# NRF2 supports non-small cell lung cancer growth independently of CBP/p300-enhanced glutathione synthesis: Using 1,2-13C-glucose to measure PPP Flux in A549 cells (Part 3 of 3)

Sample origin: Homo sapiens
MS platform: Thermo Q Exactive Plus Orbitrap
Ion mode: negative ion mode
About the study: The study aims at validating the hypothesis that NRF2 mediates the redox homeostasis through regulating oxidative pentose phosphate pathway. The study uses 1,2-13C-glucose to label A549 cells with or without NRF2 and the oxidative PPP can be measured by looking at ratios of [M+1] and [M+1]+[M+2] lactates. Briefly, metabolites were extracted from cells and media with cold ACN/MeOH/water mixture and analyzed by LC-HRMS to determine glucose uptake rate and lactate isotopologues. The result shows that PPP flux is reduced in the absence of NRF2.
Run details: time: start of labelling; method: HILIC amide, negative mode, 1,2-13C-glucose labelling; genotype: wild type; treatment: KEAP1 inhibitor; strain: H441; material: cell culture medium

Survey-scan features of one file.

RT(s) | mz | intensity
76 | 142.040 | 7.2e4
76 | 91.029 | 9.2e5
76 | 109.040 | 8.1e5
76 | 83.024 | 7.9e5
76 | 120.056 | 3.7e5
76 | 133.051 | 3.2e5
76 | 131.035 | 3.2e5
76 | 157.051 | 2.9e5
76 | 105.045 | 2.7e5
76 | 186.078 | 2.3e5
76 | 159.067 | 2.1e5
76 | 150.066 | 1.4e5
76 | 144.056 | 1.3e5
76 | 175.062 | 1.2e5
76 | 173.082 | 1.2e5
76 | 172.062 | 1.2e5
76 | 213.089 | 1.1e5
76 | 96.055 | 1.1e5
76 | 107.024 | 1.1e5
76 | 162.066 | 9.6e4
76 | 90.009 | 8.7e4
76 | 134.864 | 7.4e4
76 | 129.018 | 3.5e5
76 | 148.051 | 2.3e5
77 | 235.953 | 4.2e5
77 | 134.035 | 4.1e5
77 | 147.067 | 2.1e5
77 | 196.994 | 1.3e5
77 | 161.082 | 1.0e5
77 | 135.970 | 5.6e5
77 | 172.957 | 5.0e5
77 | 202.987 | 3.6e5
77 | 154.946 | 9.8e4
77 | 286.912 | 7.9e4
78 | 87.007 | 2.2e5
78 | 232.979 | 8.0e4
78 | 213.055 | 7.3e4
78 | 313.931 | 1.4e5
79 | 118.029 | 1.1e5
79 | 169.877 | 8.0e4
79 | 91.029 | 7.5e5
79 | 136.051 | 2.0e5
79 | 122.035 | 1.4e5
79 | 278.001 | 1.1e5
79 | 149.046 | 9.3e4
80 | 179.037 | 4.2e5
80 | 248.847 | 3.0e5
80 | 232.925 | 1.7e5
80 | 145.051 | 3.9e5
80 | 130.040 | 3.4e5
80 | 157.051 | 2.3e5
80 | 131.035 | 2.1e5
80 | 96.055 | 1.1e5
80 | 172.062 | 9.0e4
81 | 121.028 | 7.2e5
81 | 213.825 | 1.6e5
81 | 436.796 | 2.2e5
81 | 163.896 | 2.0e5
81 | 254.882 | 1.8e5
81 | 252.884 | 1.8e5
81 | 268.740 | 8.3e4
81 | 119.016 | 5.7e5
81 | 215.824 | 1.0e5
81 | 165.894 | 2.0e5
81 | 178.843 | 7.3e4
82 | 60.031 | 7.9e4
82 | 80.916 | 8.8e5
82 | 78.918 | 8.2e5
82 | 438.795 | 1.2e5
82 | 249.100 | 2.9e5
82 | 211.827 | 1.1e5
82 | 248.994 | 7.9e4
82 | 434.797 | 1.3e5
82 | 266.741 | 9.9e4
83 | 83.024 | 8.7e5
83 | 133.051 | 2.5e5
83 | 131.035 | 2.2e5
83 | 127.000 | 5.5e5
83 | 130.991 | 3.6e5
83 | 122.024 | 7.9e4
84 | 248.960 | 4.2e5
84 | 130.991 | 3.3e5
85 | 82.040 | 1.3e5
85 | 90.009 | 8.1e4
85 | 104.024 | 7.8e4
85 | 248.846 | 2.9e5
85 | 142.040 | 8.3e4
85 | 66.009 | 7.9e4
85 | 185.082 | 7.4e4
85 | 248.990 | 1.6e5
87 | 109.039 | 1.0e6
87 | 91.029 | 8.3e5
87 | 107.035 | 8.3e5
87 | 132.056 | 7.7e5
87 | 145.051 | 6.6e5
87 | 107.043 | 5.7e5
87 | 120.056 | 5.1e5
87 | 130.040 | 4.8e5
87 | 124.050 | 4.8e5
87 | 131.035 | 3.9e5
87 | 171.067 | 3.8e5
87 | 133.051 | 3.7e5
87 | 118.040 | 3.4e5
87 | 92.024 | 3.1e5
87 | 157.051 | 2.9e5
87 | 159.067 | 2.9e5
87 | 186.078 | 2.9e5
87 | 163.062 | 2.8e5
87 | 105.045 | 2.7e5
87 | 121.051 | 2.4e5
87 | 148.051 | 2.4e5
87 | 96.055 | 2.0e5
87 | 147.067 | 1.9e5
87 | 72.992 | 1.8e5
87 | 198.078 | 1.8e5
87 | 136.051 | 1.8e5
87 | 144.056 | 1.7e5
87 | 150.066 | 1.6e5
87 | 95.024 | 1.6e5
87 | 122.035 | 1.5e5
87 | 172.062 | 1.5e5
87 | 146.071 | 1.4e5
87 | 134.071 | 1.3e5
87 | 161.082 | 1.3e5
87 | 213.089 | 1.2e5
87 | 162.066 | 1.1e5
87 | 175.062 | 1.1e5
87 | 173.082 | 1.1e5
87 | 107.024 | 1.0e5
87 | 138.066 | 1.0e5
87 | 189.077 | 1.0e5
87 | 149.046 | 9.8e4
87 | 106.075 | 9.7e4
87 | 184.062 | 9.3e4
87 | 183.067 | 9.3e4
87 | 225.089 | 9.3e4
87 | 200.094 | 9.2e4
87 | 190.073 | 8.8e4
87 | 210.078 | 8.5e4
87 | 177.077 | 8.4e4
87 | 205.072 | 7.7e4
87 | 156.056 | 7.7e4
87 | 83.024 | 7.8e5
87 | 110.035 | 1.7e5
87 | 61.019 | 8.4e4
87 | 149.994 | 1.1e5
88 | 248.963 | 3.8e5
89 | 127.000 | 6.2e5
89 | 130.991 | 3.8e5
89 | 73.028 | 3.4e5
89 | 131.035 | 1.9e5
89 | 100.003 | 1.1e5
89 | 147.067 | 1.1e5
89 | 172.062 | 8.0e4
89 | 248.843 | 2.0e5
90 | 248.994 | 9.4e4
90 | 117.928 | 2.6e5
91 | 248.984 | 4.0e5
91 | 349.251 | 2.9e5
91 | 256.961 | 8.5e4
91 | 127.000 | 6.3e5
91 | 119.016 | 5.8e5
91 | 135.970 | 5.8e5
91 | 249.100 | 3.2e5
91 | 381.882 | 3.2e5
91 | 168.998 | 2.3e5
91 | 62.243 | 1.8e5
92 | 145.051 | 2.4e5
92 | 133.051 | 1.5e5
92 | 248.986 | 4.3e5
92 | 131.035 | 1.2e5
93 | 155.070 | 1.6e5
93 | 90.008 | 1.2e5
93 | 248.952 | 9.3e4
93 | 60.019 | 9.4e4
94 | 207.050 | 1.4e5
94 | 183.006 | 1.2e5
94 | 371.255 | 1.1e5
95 | 107.035 | 4.4e5
95 | 124.050 | 3.3e5
95 | 145.051 | 3.3e5
95 | 132.056 | 3.2e5
95 | 120.056 | 2.6e5
95 | 118.040 | 2.2e5
95 | 130.040 | 2.1e5
95 | 133.051 | 1.8e5
95 | 186.078 | 1.7e5
95 | 171.067 | 1.6e5
95 | 131.035 | 1.5e5
95 | 148.051 | 1.5e5
95 | 157.051 | 1.5e5
95 | 136.051 | 1.3e5
95 | 159.067 | 1.3e5
95 | 147.067 | 1.3e5
95 | 121.051 | 1.3e5
95 | 249.104 | 1.1e5
95 | 75.007 | 1.8e5
96 | 117.018 | 8.4e4
96 | 209.045 | 1.3e5
96 | 129.018 | 1.0e5
96 | 190.883 | 7.3e4
97 | 90.018 | 6.8e5
97 | 392.847 | 1.3e5
97 | 240.036 | 8.6e4
97 | 177.040 | 1.4e5
97 | 267.047 | 9.2e4
97 | 135.970 | 5.7e5
97 | 111.019 | 1.2e5
97 | 147.029 | 1.2e5
98 | 248.850 | 1.8e5
98 | 145.051 | 1.4e5
99 | 130.040 | 2.8e5
99 | 131.035 | 2.3e5
99 | 105.045 | 2.0e5
99 | 171.067 | 1.8e5
99 | 148.051 | 1.7e5
99 | 159.067 | 1.5e5
99 | 198.078 | 1.1e5
99 | 173.082 | 8.3e4
99 | 132.056 | 3.5e5
99 | 145.051 | 2.9e5
99 | 89.014 | 2.6e5
99 | 118.040 | 2.3e5
99 | 186.078 | 1.4e5
99 | 134.035 | 1.0e5
99 | 91.029 | 6.5e5
99 | 133.051 | 2.2e5
99 | 104.024 | 7.8e4
100 | 130.991 | 4.4e5
100 | 136.051 | 1.2e5
100 | 96.055 | 7.4e4
100 | 144.056 | 1.0e5
100 | 172.062 | 8.8e4
100 | 203.026 | 7.3e4
100 | 172.021 | 1.2e5
101 | 60.019 | 1.3e5
101 | 132.037 | 6.7e5
101 | 87.007 | 2.9e5
101 | 174.996 | 1.2e5
101 | 248.846 | 3.1e5
101 | 270.074 | 1.5e5
101 | 60.019 | 1.0e5
101 | 220.061 | 9.1e4
102 | 89.014 | 2.9e5
102 | 279.160 | 1.3e5
102 | 249.103 | 2.1e5
102 | 71.013 | 1.9e5
102 | 225.052 | 1.5e5
102 | 113.023 | 1.2e5
103 | 150.048 | 3.8e5
103 | 130.991 | 3.7e5
103 | 115.030 | 7.7e4
103 | 88.011 | 5.2e5
103 | 249.097 | 2.5e5
103 | 179.046 | 6.9e5
103 | 107.035 | 5.0e5
103 | 101.023 | 3.8e5
103 | 145.051 | 3.7e5
103 | 132.056 | 3.6e5
103 | 124.050 | 3.2e5
103 | 130.040 | 2.5e5
103 | 217.020 | 2.4e5
103 | 133.051 | 2.4e5
103 | 120.056 | 2.1e5
103 | 163.062 | 1.9e5
103 | 105.045 | 1.8e5
103 | 171.067 | 1.8e5
103 | 159.067 | 1.8e5
103 | 121.051 | 1.6e5
103 | 239.068 | 1.6e5
103 | 186.078 | 1.5e5
103 | 134.035 | 1.4e5
103 | 72.016 | 1.3e5
103 | 150.066 | 1.1e5
103 | 144.056 | 9.5e4
103 | 162.066 | 7.8e4
103 | 175.062 | 7.1e4
103 | 146.071 | 7.0e4
103 | 173.082 | 7.0e4
104 | 215.023 | 7.4e5
104 | 132.037 | 7.2e5
104 | 179.037 | 4.0e5
104 | 192.066 | 3.4e5
104 | 86.032 | 2.0e5
104 | 161.082 | 7.6e4
104 | 184.084 | 7.3e4
104 | 91.029 | 8.3e5
104 | 92.024 | 3.1e5
104 | 118.040 | 2.4e5
104 | 131.035 | 2.4e5
104 | 97.039 | 2.3e5
104 | 157.051 | 2.1e5
104 | 136.051 | 2.0e5
104 | 122.035 | 1.4e5
104 | 85.028 | 1.2e5
104 | 104.024 | 1.1e5
104 | 172.062 | 9.8e4
104 | 119.025 | 7.8e4
104 | 65.997 | 7.8e4
104 | 89.020 | 7.8e4
104 | 89.014 | 2.6e5
105 | 130.991 | 4.1e5
105 | 89.023 | 3.0e5
105 | 94.980 | 7.8e5
105 | 230.035 | 2.3e5
105 | 176.038 | 7.9e4
105 | 119.016 | 5.6e5
105 | 232.031 | 9.6e4
105 | 118.055 | 7.4e4
106 | 107.035 | 4.6e5
106 | 124.050 | 3.4e5
106 | 132.056 | 3.2e5
106 | 145.051 | 3.1e5
106 | 130.040 | 2.7e5
106 | 133.051 | 2.2e5
106 | 118.040 | 1.9e5
106 | 136.051 | 1.6e5
106 | 157.051 | 1.6e5
106 | 159.067 | 1.4e5
106 | 147.067 | 1.3e5
106 | 134.071 | 9.3e4
106 | 108.055 | 7.9e4
106 | 178.061 | 7.1e4
106 | 257.054 | 5.3e5
106 | 118.022 | 1.4e5
107 | 90.018 | 6.2e5
107 | 119.016 | 4.9e5
107 | 249.100 | 2.8e5
108 | 83.024 | 7.0e5
108 | 124.051 | 3.5e5
108 | 133.051 | 3.1e5
108 | 118.040 | 2.4e5
108 | 131.035 | 1.9e5
108 | 110.035 | 1.9e5
108 | 68.013 | 1.6e5
108 | 97.039 | 1.4e5
108 | 150.066 | 1.3e5
108 | 134.035 | 1.2e5
108 | 138.066 | 1.1e5
108 | 82.040 | 1.1e5
108 | 104.024 | 8.3e4
108 | 149.046 | 7.9e4
108 | 109.040 | 7.0e5
108 | 107.035 | 7.0e5
108 | 127.000 | 5.8e5
108 | 92.024 | 2.7e5
108 | 148.051 | 1.9e5
108 | 186.078 | 1.9e5
108 | 163.062 | 1.8e5
108 | 136.051 | 1.5e5
108 | 134.071 | 1.1e5
108 | 173.082 | 9.2e4
108 | 146.071 | 7.7e4
108 | 205.072 | 7.1e4
109 | 177.077 | 7.9e4
109 | 145.051 | 5.8e5
109 | 132.056 | 5.6e5
109 | 107.043 | 4.3e5
109 | 130.040 | 4.2e5
109 | 120.056 | 3.9e5
109 | 157.051 | 3.0e5
109 | 171.067 | 2.9e5
109 | 105.045 | 2.7e5
109 | 248.847 | 2.7e5
109 | 121.051 | 2.5e5
109 | 159.067 | 2.2e5
109 | 147.067 | 1.8e5
109 | 96.055 | 1.4e5
109 | 144.056 | 1.3e5
109 | 172.062 | 1.3e5
109 | 198.078 | 1.1e5
109 | 213.089 | 1.1e5
109 | 90.009 | 1.1e5
109 | 200.094 | 9.7e4
109 | 184.062 | 9.6e4
109 | 175.062 | 8.9e4
109 | 161.082 | 8.8e4
109 | 189.077 | 7.9e4
109 | 162.066 | 7.5e4
109 | 190.073 | 7.5e4
109 | 183.067 | 7.2e4
110 | 135.970 | 5.1e5
110 | 85.998 | 1.0e5
111 | 87.007 | 1.4e5
111 | 240.036 | 7.5e4
111 | 147.029 | 7.4e4
112 | 242.043 | 3.0e5
112 | 89.014 | 1.9e5
112 | 178.050 | 1.0e5
112 | 119.016 | 6.3e5
112 | 261.134 | 7.4e4
112 | 249.100 | 3.1e5
113 | 66.017 | 1.2e5
113 | 127.000 | 6.8e5
113 | 105.045 | 2.1e5
113 | 85.028 | 1.2e5
113 | 117.928 | 4.2e5
113 | 160.934 | 8.1e4
113 | 60.031 | 7.3e4
114 | 107.035 | 5.1e5
